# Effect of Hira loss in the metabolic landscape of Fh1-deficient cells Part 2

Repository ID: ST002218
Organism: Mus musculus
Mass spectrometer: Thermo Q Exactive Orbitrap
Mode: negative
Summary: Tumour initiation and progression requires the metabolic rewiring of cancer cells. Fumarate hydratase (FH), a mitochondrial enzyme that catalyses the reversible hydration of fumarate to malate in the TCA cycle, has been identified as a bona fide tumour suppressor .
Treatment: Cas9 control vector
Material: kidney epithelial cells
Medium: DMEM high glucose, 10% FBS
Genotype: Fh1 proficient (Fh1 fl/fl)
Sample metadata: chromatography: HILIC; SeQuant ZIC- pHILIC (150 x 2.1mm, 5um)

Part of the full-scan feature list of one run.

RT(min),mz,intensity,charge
4.55,85.030,7.4e5,-
4.55,73.030,5.7e5,-
4.57,253.050,2.9e5,-
4.57,190.010,9.5e4,-
4.59,116.072,7.2e5,-
4.59,260.129,1.1e5,-
4.59,328.156,9.3e4,-
4.61,121.030,1.0e6,-
4.61,178.072,7.4e5,1
4.61,146.040,2.5e5,-
4.61,195.045,1.5e5,-
4.61,283.134,1.0e5,-
4.61,131.071,8.3e4,-
4.63,144.030,8.0e5,1
4.63,104.035,5.0e5,-
4.63,87.009,4.7e5,-
4.63,130.082,4.6e5,-
4.63,126.020,4.5e5,-
4.63,130.094,2.4e5,-
4.63,130.102,2.1e5,-
4.63,130.072,1.9e5,-
4.65,74.025,5.7e5,-
4.65,130.083,5.3e5,-
4.65,130.082,5.2e5,-
4.65,131.084,2.7e5,-
4.65,84.046,1.3e5,-
4.65,130.129,1.1e5,-
4.67,121.030,1.0e6,-
4.67,73.030,6.0e5,-
4.67,80.965,3.2e5,-
4.67,130.103,1.8e5,-
4.67,250.037,1.6e5,-
4.67,130.074,1.1e5,-
4.67,355.098,1.0e5,-
4.67,223.028,8.6e4,-
4.69,206.047,2.7e5,-
4.69,146.052,2.7e5,-
4.69,146.051,2.2e5,-
4.69,168.028,1.9e5,-
4.69,147.043,1.6e5,-
4.69,130.128,1.1e5,-
4.69,282.252,8.7e4,-
4.72,130.105,1.1e5,-
4.72,342.135,1.0e5,-
4.74,146.054,1.1e5,-
4.74,209.042,9.8e4,-
4.74,149.043,8.9e4,-
4.76,293.099,4.4e5,-
4.76,357.134,3.4e5,-
4.76,70.030,9.9e4,-
4.78,267.074,1.8e5,-
4.78,380.132,1.0e5,-
4.78,199.098,9.7e4,-
4.80,315.081,3.0e5,1
4.82,85.030,6.9e5,-
4.82,87.009,4.9e5,-
4.82,377.143,2.4e5,-
4.82,384.178,1.7e5,1
4.82,335.090,1.5e5,-
4.82,320.011,1.1e5,-
4.84,219.164,1.2e5,-
4.84,283.068,1.2e5,-
4.84,299.068,8.8e4,-
4.84,127.051,8.1e4,-
4.86,231.024,2.8e5,-
4.86,350.121,1.7e5,-
4.86,149.097,1.1e5,-
4.86,269.103,8.4e4,-
4.86,245.971,8.0e4,-
4.88,317.079,3.9e5,-
4.90,188.036,3.2e5,-
4.90,359.070,1.1e5,-
4.90,264.161,9.0e4,-
4.92,337.088,3.3e5,1
4.92,219.099,2.6e5,-
4.92,233.021,1.8e5,-
4.92,83.025,1.5e5,-
4.92,490.110,1.3e5,-
4.92,232.026,1.1e5,-
4.92,211.134,1.1e5,-
4.95,297.095,2.9e5,1
4.95,129.019,2.1e5,-
4.95,310.130,1.2e5,-
4.95,120.046,1.1e5,-
4.97,322.009,5.2e5,1
4.97,359.132,5.1e5,1
4.97,173.057,3.9e5,1
4.97,100.041,3.0e5,-
4.97,149.043,2.6e5,-
4.97,340.132,1.6e5,-
4.97,530.164,1.3e5,-
4.97,164.039,1.3e5,-
4.99,121.051,8.2e5,-
4.99,294.180,1.2e5,-
4.99,244.032,8.5e4,-
4.99,224.093,8.4e4,-
5.01,238.109,4.2e5,-
5.01,148.050,2.3e5,-
5.01,156.067,2.2e5,-
5.01,244.094,2.1e5,-
5.01,266.063,8.1e4,-
5.03,73.030,5.7e5,-
5.03,115.921,1.9e5,-
5.03,444.199,1.2e5,-
5.05,467.184,1.3e5,-
5.05,110.025,1.3e5,-
5.07,374.116,1.9e5,-
5.07,369.134,1.8e5,-
5.07,172.992,8.8e4,-
5.09,138.020,7.9e5,-
5.09,173.082,1.6e5,-
5.09,128.072,1.2e5,-
5.20,205.089,8.4e4,-
5.22,625.259,3.3e5,-
5.22,225.056,2.3e5,-
5.22,203.091,1.2e5,-
5.24,155.046,2.5e5,-
5.24,851.332,1.5e5,-
5.24,203.093,1.4e5,-
5.26,377.048,2.9e5,1
5.26,116.051,2.2e5,-
5.26,655.228,2.2e5,1
5.26,194.906,1.1e5,-
5.28,424.173,2.3e5,1
5.28,256.094,2.0e5,-
5.28,866.317,1.5e5,1
5.28,139.007,1.3e5,-
5.28,451.137,1.1e5,-
5.28,244.119,1.1e5,-
5.28,618.261,8.3e4,-
5.28,226.068,8.1e4,-
5.30,640.243,7.0e5,1
5.30,85.030,6.8e5,-
5.30,367.118,1.9e5,-
5.30,288.061,1.4e5,-
5.30,222.098,1.4e5,-
5.30,204.080,1.3e5,-
5.30,308.058,1.1e5,-
5.30,445.129,9.0e4,-
5.32,226.084,2.2e5,1
5.32,215.067,1.6e5,-
5.32,255.110,1.4e5,-
5.32,285.094,1.1e5,-
5.32,219.167,1.0e5,-
5.32,626.263,1.0e5,-
5.32,142.066,9.0e4,-
5.34,225.065,6.4e5,-
5.34,274.105,1.7e5,-
5.34,306.077,1.0e5,-
5.34,273.077,8.3e4,-
5.37,85.030,6.6e5,-
5.39,436.153,1.4e5,-
5.47,392.127,1.8e5,-
5.47,137.036,1.4e5,-
5.47,265.057,1.2e5,-
5.49,113.036,4.2e5,-
5.53,157.025,8.3e5,1
5.58,152.030,2.6e5,-
5.58,389.158,1.8e5,-
5.58,309.059,1.2e5,-
5.62,470.218,1.2e5,-
5.64,332.068,1.2e5,-
5.64,362.115,8.8e4,-
5.64,152.023,8.0e4,-
5.66,87.009,4.8e5,-
5.66,492.200,1.1e5,-
5.68,85.030,7.1e5,-
5.68,98.025,6.2e5,-
5.68,180.034,5.6e5,1
5.68,260.134,2.2e5,-
5.68,83.025,1.2e5,-
5.70,73.030,5.9e5,-
5.75,458.215,8.6e4,-
5.79,146.082,3.9e5,1
5.81,153.031,9.1e4,-
5.83,117.075,6.4e5,-
5.83,281.112,1.5e5,-
5.83,302.007,1.0e5,-
5.85,272.019,1.1e5,-
5.85,300.009,9.4e4,-
5.87,98.025,6.3e5,-
5.87,283.078,3.0e5,-
5.87,390.189,1.6e5,-
5.89,116.067,1.3e5,-
5.89,307.167,1.3e5,-
5.91,241.145,2.0e5,1
5.91,173.057,1.5e5,-
5.91,303.145,8.3e4,-
5.94,152.996,2.6e5,-
5.94,116.067,2.1e5,-
5.96,116.929,3.2e5,-
5.96,116.080,2.2e5,-
5.96,109.041,1.5e5,-
5.96,83.025,1.5e5,-
5.96,467.184,1.1e5,-
5.96,164.093,8.4e4,-
5.98,116.067,2.4e5,-
5.98,256.060,1.3e5,-
5.98,328.156,1.1e5,-
5.98,222.098,9.9e4,-
6.02,206.047,3.8e5,-
6.02,105.019,3.4e5,-
6.04,296.074,6.5e5,1
6.04,173.045,8.8e4,-
6.06,233.078,8.9e5,1
6.06,381.204,2.7e5,-
6.06,269.055,2.4e5,-
6.06,386.183,1.8e5,-
6.06,313.005,1.4e5,-
6.06,144.030,1.1e5,-
6.06,187.061,9.6e4,-
6.06,342.135,9.6e4,-
6.06,219.185,9.1e4,-
6.08,171.066,7.9e5,1
6.08,403.184,2.5e5,-
6.08,184.061,1.8e5,-
6.08,315.002,1.4e5,-
6.08,310.130,1.2e5,-
6.08,76.970,9.3e4,-
6.08,189.077,8.5e4,-
6.08,325.156,8.3e4,-
6.10,143.046,4.9e5,-
6.10,175.072,4.6e5,-
6.10,116.076,2.3e5,-
6.10,172.958,2.0e5,-
6.10,117.069,1.6e5,-
6.10,123.902,1.1e5,-
6.10,223.109,1.1e5,-
6.12,85.030,6.6e5,1
6.12,105.019,4.8e5,-
6.12,164.035,1.7e5,-
6.12,343.064,9.9e4,-
6.12,421.169,8.9e4,-
6.15,98.025,6.2e5,-
6.15,123.116,2.0e5,-
6.15,144.067,1.1e5,-
6.15,235.122,9.8e4,-
6.17,115.921,1.5e5,-
6.19,377.143,3.3e5,-
6.19,215.047,1.2e5,-
6.19,265.148,1.1e5,-
6.21,171.078,1.7e5,-
6.23,219.186,1.3e5,-
6.23,260.129,1.0e5,-
6.25,250.037,2.4e5,-
6.25,355.098,2.2e5,-
6.27,268.140,1.1e5,-
6.29,85.030,6.8e5,-
6.31,242.080,3.6e5,-
6.31,118.051,1.9e5,-
6.31,168.078,1.4e5,-
6.35,78.919,4.6e5,-
6.35,83.025,1.0e5,-
6.35,106.041,9.6e4,-
6.38,321.167,6.6e5,1
6.38,85.030,6.5e5,-
6.38,105.019,5.0e5,-
6.38,87.009,4.1e5,-
6.40,115.059,4.0e5,-
6.40,129.056,3.7e5,-
6.40,201.077,1.7e5,-
6.40,187.038,1.7e5,-
6.40,280.104,1.1e5,-
6.40,139.007,1.1e5,-
6.40,133.051,1.0e5,-
6.40,213.036,8.2e4,-
6.42,80.917,7.7e5,-
6.42,311.116,6.9e5,1
6.42,103.999,4.3e5,-
6.42,389.194,4.1e5,1
6.42,173.043,2.1e5,-
6.42,310.119,1.9e5,-
6.42,216.099,1.5e5,-
6.42,340.105,8.6e4,-
6.44,149.046,1.6e5,-
6.46,266.125,5.1e5,1
6.46,362.150,3.1e5,-
6.46,214.057,2.3e5,-
6.46,114.051,9.2e4,-
6.48,73.030,6.1e5,-
6.48,265.074,1.0e5,-
6.50,170.082,1.2e5,-
6.50,114.061,1.1e5,-
6.50,227.093,1.0e5,-
6.50,187.098,8.1e4,-
6.52,130.087,8.0e5,-
6.52,105.019,5.5e5,-
6.52,156.067,2.5e5,-
6.52,215.093,9.5e4,-
6.54,262.145,1.0e5,-
6.54,114.063,9.8e4,-
6.56,124.122,6.8e5,-
6.56,145.062,1.9e5,-
6.59,302.007,1.9e5,-
6.59,240.143,1.0e5,-
6.59,115.053,8.8e4,-
6.61,147.030,1.5e5,-
6.63,140.919,1.0e6,1
6.63,105.019,5.0e5,-
6.63,169.850,1.8e5,-
6.63,167.851,1.2e5,-
6.63,303.100,9.3e4,-
6.65,148.040,8.2e5,1
6.65,129.056,3.6e5,-
6.65,290.007,3.5e5,-
6.65,300.009,2.0e5,-
6.67,269.961,1.3e5,-
6.67,564.041,1.1e5,-
6.69,292.005,3.6e5,-
6.69,80.965,2.8e5,-
6.69,182.825,1.5e5,-
6.69,114.053,1.1e5,-
6.69,319.049,9.0e4,-
6.71,142.917,9.0e5,-
6.71,295.084,1.9e5,-
6.71,461.130,1.6e5,1
6.71,180.842,1.4e5,-
6.71,568.037,9.4e4,-
6.73,484.115,1.5e5,-
6.73,267.963,1.2e5,-
6.75,566.039,2.0e5,-
6.75,178.844,1.6e5,-
6.75,254.882,1.5e5,-
6.75,486.113,1.5e5,-
6.75,317.051,1.0e5,-
6.77,252.884,1.5e5,-
6.79,222.765,9.9e4,-
6.84,130.087,6.6e5,-
6.84,244.171,9.9e4,-
6.84,237.092,9.9e4,-
6.88,85.030,6.7e5,-
6.90,100.986,2.0e5,-
6.90,219.167,9.7e4,-
6.92,123.902,1.2e5,-
6.94,94.981,1.0e6,-
6.98,224.013,2.3e5,-
7.00,226.010,9.1e4,-
7.05,85.030,6.3e5,-
7.07,87.009,4.2e5,-
7.07,169.834,3.5e5,-
7.09,135.895,2.4e5,-
7.11,167.837,3.0e5,-
7.11,80.916,3.0e5,-
7.11,171.832,1.8e5,-
7.13,136.892,6.0e5,-
7.13,94.925,3.2e5,-
7.13,132.900,1.1e5,-
7.15,248.973,2.6e5,-
7.15,573.062,9.3e4,-
7.17,85.030,6.6e5,-
7.17,515.104,1.9e5,-
7.17,83.025,1.2e5,-
7.17,575.060,9.3e4,-
7.17,365.969,8.3e4,-
7.19,73.030,5.1e5,-
7.19,304.016,4.2e5,-
7.19,517.101,1.6e5,-
7.21,306.013,3.0e5,-
7.21,134.865,2.5e5,-
7.21,361.975,1.6e5,-
7.21,459.142,1.3e5,-
7.24,71.014,2.1e5,-
7.24,315.094,2.0e5,-
7.24,363.972,1.7e5,-
7.24,168.836,9.6e4,-
7.24,421.931,8.1e4,-
7.26,94.925,5.4e5,-
7.26,132.868,4.4e5,-
7.26,152.872,1.1e5,-
7.28,129.092,1.0e6,-
7.28,101.024,4.0e5,-
7.28,417.189,2.7e5,-
7.28,323.079,2.7e5,-
7.28,457.146,2.5e5,-
7.28,258.057,1.2e5,-
7.30,154.869,8.6e4,-
7.32,440.165,9.2e5,-
7.32,113.025,5.1e5,-
7.32,442.162,3.1e5,-
7.32,154.037,2.0e5,-
7.34,245.043,7.9e5,-
7.34,101.024,4.7e5,-
7.34,256.060,4.2e5,-
7.34,247.040,2.9e5,-
7.34,75.009,2.0e5,-
7.36,119.035,3.8e5,-
7.36,80.965,2.2e5,-
7.36,212.023,2.1e5,-
7.36,214.946,1.8e5,-
7.36,215.075,1.2e5,-
7.36,187.109,1.1e5,-
7.36,215.122,9.3e4,-
7.38,71.014,3.2e5,-
7.38,215.053,1.9e5,-
7.38,215.010,1.3e5,-
7.38,214.995,1.2e5,-
7.40,161.046,7.6e5,1
7.40,215.059,1.2e5,-
7.40,660.201,9.7e4,-
7.42,87.009,5.5e5,-
